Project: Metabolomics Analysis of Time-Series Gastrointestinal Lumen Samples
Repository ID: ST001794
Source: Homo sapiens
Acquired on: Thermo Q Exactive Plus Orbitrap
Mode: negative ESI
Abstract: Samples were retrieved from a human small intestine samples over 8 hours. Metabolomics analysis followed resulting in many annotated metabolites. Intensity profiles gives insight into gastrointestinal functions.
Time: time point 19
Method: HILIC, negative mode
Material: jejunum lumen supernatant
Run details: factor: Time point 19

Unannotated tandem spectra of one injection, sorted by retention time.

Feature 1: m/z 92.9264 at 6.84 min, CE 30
strong (>30%): 92.926
weak (<5%): 77.358 88.377

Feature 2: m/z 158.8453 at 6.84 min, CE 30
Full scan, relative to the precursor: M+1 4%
strong (>30%): 158.845
weak (<5%): 51.977 53.763 68.855 85.286

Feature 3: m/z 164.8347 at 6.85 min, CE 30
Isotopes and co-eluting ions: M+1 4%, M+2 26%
strong (>30%): 164.835
weak (<5%): 121.998 122.007

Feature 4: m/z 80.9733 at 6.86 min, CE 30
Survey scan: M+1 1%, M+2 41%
strong (>30%): 51.051 68.109 71.471 71.527 71.961 77.362

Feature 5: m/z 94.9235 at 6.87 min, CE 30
strong (>30%): 76.968 94.923

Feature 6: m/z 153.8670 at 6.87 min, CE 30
strong (>30%): 153.867
weak (<5%): 64.157 68.536 100.502 123.393

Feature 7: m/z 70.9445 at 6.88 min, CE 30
strong (>30%): 50.902 55.054

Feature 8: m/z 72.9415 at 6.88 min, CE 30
strong (>30%): 52.818 55.683 57.183 62.559 64.848

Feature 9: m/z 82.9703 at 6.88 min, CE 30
strong (>30%): 50.018 51.605 64.325 66.958

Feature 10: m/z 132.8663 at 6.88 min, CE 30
strong (>30%): 132.866
medium (5-30%): 115.919
weak (<5%): 85.204

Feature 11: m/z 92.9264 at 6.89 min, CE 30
strong (>30%): 92.926
weak (<5%): 55.029 63.894

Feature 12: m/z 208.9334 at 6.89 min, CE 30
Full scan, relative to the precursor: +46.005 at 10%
strong (>30%): 73.930 81.028 129.098 129.110 183.209

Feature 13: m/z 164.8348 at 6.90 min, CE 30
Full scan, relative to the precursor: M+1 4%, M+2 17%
strong (>30%): 164.835
weak (<5%): 62.887 121.028 121.998

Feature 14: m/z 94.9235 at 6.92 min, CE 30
strong (>30%): 94.923
weak (<5%): 51.531 71.752 76.968

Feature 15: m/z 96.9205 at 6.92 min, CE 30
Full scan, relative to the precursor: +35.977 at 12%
strong (>30%): 78.957
medium (5-30%): 96.921
weak (<5%): 79.956

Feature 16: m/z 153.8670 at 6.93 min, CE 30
strong (>30%): 153.867
weak (<5%): 70.044 141.000

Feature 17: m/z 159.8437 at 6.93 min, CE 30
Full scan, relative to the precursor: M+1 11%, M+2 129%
strong (>30%): 159.844
weak (<5%): 116.927

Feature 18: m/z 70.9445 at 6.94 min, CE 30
strong (>30%): 52.789 56.699 61.782 70.945

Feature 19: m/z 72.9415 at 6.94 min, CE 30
strong (>30%): 51.497 51.697 51.717 52.041 52.260 52.743 53.080 53.769 55.470 55.929 57.764 58.145 58.800 59.041 61.970 62.367 62.786 63.507 69.677 71.231

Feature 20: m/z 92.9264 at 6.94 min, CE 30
strong (>30%): 92.926
weak (<5%): 64.547 65.010 68.701 72.842 73.835

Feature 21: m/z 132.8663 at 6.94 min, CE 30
strong (>30%): 132.866
weak (<5%): 54.322 55.490 107.305

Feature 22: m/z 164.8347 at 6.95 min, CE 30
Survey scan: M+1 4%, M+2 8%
strong (>30%): 164.835
weak (<5%): 121.028

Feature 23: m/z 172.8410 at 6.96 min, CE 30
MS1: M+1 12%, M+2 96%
strong (>30%): 172.842
weak (<5%): 96.871 128.876

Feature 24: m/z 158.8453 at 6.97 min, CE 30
strong (>30%): 158.845
weak (<5%): 65.116 69.737 81.789 88.061 97.064 101.302 136.455

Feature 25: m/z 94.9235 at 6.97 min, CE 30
strong (>30%): 94.923
medium (5-30%): 76.968
weak (<5%): 51.280

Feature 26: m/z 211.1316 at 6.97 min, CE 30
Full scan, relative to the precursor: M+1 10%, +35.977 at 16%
strong (>30%): 120.074 211.132
medium (5-30%): 73.014 75.029 76.036 92.926 94.924 121.081 149.108 167.141 200.165
weak (<5%): 74.020 128.979 148.102 150.115 193.099

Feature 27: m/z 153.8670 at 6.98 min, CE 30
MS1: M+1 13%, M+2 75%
strong (>30%): 153.867
weak (<5%): 51.523 64.429 71.093 96.897 97.663 136.607 138.244

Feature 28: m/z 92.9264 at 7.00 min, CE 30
strong (>30%): 92.926
weak (<5%): 55.840 66.010 68.536 76.380

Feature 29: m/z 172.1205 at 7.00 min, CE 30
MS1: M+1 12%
strong (>30%): 154.088 172.120
medium (5-30%): 73.014
weak (<5%): 128.877

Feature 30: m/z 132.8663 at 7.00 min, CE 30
strong (>30%): 132.866
weak (<5%): 83.483 88.101 88.613 106.098 107.345

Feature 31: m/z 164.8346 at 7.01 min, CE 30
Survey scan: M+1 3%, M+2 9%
strong (>30%): 164.835
weak (<5%): 121.028 136.931 148.047

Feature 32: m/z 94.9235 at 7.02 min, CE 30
strong (>30%): 76.969 94.924
medium (5-30%): 78.878

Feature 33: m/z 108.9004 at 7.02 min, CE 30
strong (>30%): 50.811 74.466 86.270 108.901

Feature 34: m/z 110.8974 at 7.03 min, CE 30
strong (>30%): 52.633 63.520 63.956 105.089 110.898

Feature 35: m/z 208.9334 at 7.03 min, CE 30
strong (>30%): 50.384 57.543 62.637 66.514 78.081 111.756

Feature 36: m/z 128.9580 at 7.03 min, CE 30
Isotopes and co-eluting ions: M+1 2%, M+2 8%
strong (>30%): 55.678 67.054 80.306 81.976 90.236

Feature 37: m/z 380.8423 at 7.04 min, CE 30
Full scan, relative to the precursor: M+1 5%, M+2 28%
strong (>30%): 128.958
weak (<5%): 58.445 64.351 72.705 76.531 158.034 222.598 263.845

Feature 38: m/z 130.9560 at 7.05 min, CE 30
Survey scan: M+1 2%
strong (>30%): 55.539 64.536 70.720 94.012 97.114 102.635

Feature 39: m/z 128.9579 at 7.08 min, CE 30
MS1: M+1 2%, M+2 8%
strong (>30%): 90.823 92.540 95.967 99.883 112.136

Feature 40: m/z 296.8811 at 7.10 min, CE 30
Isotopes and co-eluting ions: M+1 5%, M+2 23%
strong (>30%): 128.958
medium (5-30%): 199.347
weak (<5%): 82.221 84.535 95.400 115.956 155.272 180.486
